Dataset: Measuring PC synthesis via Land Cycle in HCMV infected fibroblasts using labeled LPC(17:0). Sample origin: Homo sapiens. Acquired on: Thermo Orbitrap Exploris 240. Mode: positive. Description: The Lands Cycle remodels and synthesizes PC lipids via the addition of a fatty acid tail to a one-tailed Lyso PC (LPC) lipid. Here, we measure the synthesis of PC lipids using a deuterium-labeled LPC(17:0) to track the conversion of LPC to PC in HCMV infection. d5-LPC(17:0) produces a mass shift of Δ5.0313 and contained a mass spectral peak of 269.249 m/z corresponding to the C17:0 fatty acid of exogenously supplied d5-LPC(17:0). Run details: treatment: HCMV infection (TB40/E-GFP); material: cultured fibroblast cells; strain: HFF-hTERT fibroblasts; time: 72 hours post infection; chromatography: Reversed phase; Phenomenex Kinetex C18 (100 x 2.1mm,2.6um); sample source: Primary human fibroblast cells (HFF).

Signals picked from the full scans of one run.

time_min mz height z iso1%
1.73 217.0194 1.4e6 - -
1.76 231.0350 2.3e6 - -
1.85 327.1414 6.4e6 1 15
1.89 309.1315 2.3e6 1 16
2.24 209.1899 8.5e6 1 15
2.24 249.1824 7.6e6 1 14
3.14 383.2041 2.5e6 1 20
3.20 361.2222 2.7e6 - -
3.49 330.3367 2.7e6 - -
3.90 426.2180 3.7e6 - -
4.02 403.2326 2.4e7 - -
4.02 425.2145 1.7e7 - -
4.02 361.2221 2.8e6 - -
4.02 330.1628 1.3e6 - -
4.08 404.2361 5.5e6 1 16
4.10 329.1595 7.4e6 - -
4.10 273.0968 1.5e6 - -
4.18 504.3530 6.1e6 1 27
4.25 502.2927 1.6e6 - -
4.46 346.3316 4.0e6 - -
4.46 646.3798 3.7e6 1 35
4.46 273.0910 2.2e6 - -
4.49 315.1743 1.8e6 - -
4.52 496.3397 1.3e6 - -
4.58 269.1383 2.9e6 - -
4.58 402.3942 1.7e6 - -
4.59 365.1934 4.2e6 1 19
4.64 343.2115 6.7e6 1 22
4.64 480.3084 1.5e6 1 29
4.65 358.3679 2.4e7 1 26
4.65 269.0994 4.0e6 - -
4.65 444.3320 3.4e6 1 29
4.65 522.3553 2.2e6 1 33
4.72 414.3578 1.4e6 1 30
4.72 275.2580 1.3e6 1 18
4.74 314.3418 1.4e6 - -
4.81 629.3531 7.1e6 1 36
4.81 651.3350 2.3e6 1 36
4.83 730.4736 1.8e6 1 43
4.83 555.2798 1.6e6 1 32
4.87 510.3555 2.3e6 1 28
4.87 538.3720 1.6e6 - -
4.88 515.3863 9.0e7 1 28
4.88 514.3805 3.8e6 - -
4.90 537.3685 5.1e6 - -
5.01 305.2475 1.7e6 1 21
5.07 256.2633 4.5e7 1 17
5.07 278.2454 1.4e6 - -
5.08 374.3629 1.1e7 1 23
5.17 691.5289 1.5e6 1 46
5.18 313.2736 2.5e7 1 21
5.18 331.2843 1.5e7 1 21
5.18 770.6674 3.4e6 1 44
5.18 686.5735 3.0e6 1 39
5.18 530.4414 2.1e6 1 34
5.18 379.2625 1.3e6 1 19
5.19 353.2662 2.1e7 1 20
5.19 683.5433 5.5e6 1 37
5.19 374.3071 2.5e6 1 24
5.19 257.2475 1.7e6 1 17
5.19 239.2369 1.4e6 1 14
5.23 282.2791 8.5e6 1 19
5.54 339.2870 2.2e6 1 20
5.59 284.2946 5.7e7 1 20
5.59 306.2767 1.8e6 1 20
5.63 365.3027 1.3e6 1 25
5.64 742.6365 2.9e7 1 47
5.64 746.5952 3.4e6 - -
5.64 988.5835 3.3e6 1 60
5.64 1108.9321 2.2e6 1 53
5.64 828.7368 1.8e6 1 16
5.66 341.3050 7.4e7 1 23
5.66 359.3156 6.3e7 1 24
5.66 376.3422 8.3e6 1 25
5.66 402.3384 6.6e6 1 29
5.66 285.2788 4.4e6 1 19
5.66 267.2682 3.5e6 1 18
5.66 401.3422 1.9e6 - -
5.66 385.3117 1.7e6 1 23
5.66 425.3042 1.3e6 - -
5.67 381.2975 5.0e7 1 23
5.67 685.4156 2.7e7 1 42
5.67 739.6058 1.8e7 1 49
5.67 747.5916 1.5e7 1 46
5.67 826.7304 1.1e7 1 48
5.67 611.3424 7.8e6 1 35
5.67 741.6397 6.8e6 - -
5.67 786.5360 6.7e6 1 48
5.67 744.6427 3.8e6 - -
5.67 772.5203 3.8e6 1 45
5.67 460.4360 2.9e6 1 29
5.67 407.2937 2.6e6 1 24
5.67 825.7340 2.6e6 - -
5.67 765.6023 2.5e6 1 42
5.67 702.4422 2.5e6 1 37
5.67 812.7142 2.4e6 1 61
5.67 555.2798 2.1e6 1 27
5.67 769.6475 1.9e6 - -
5.67 784.6833 1.8e6 1 54
5.67 416.3540 1.6e6 1 24
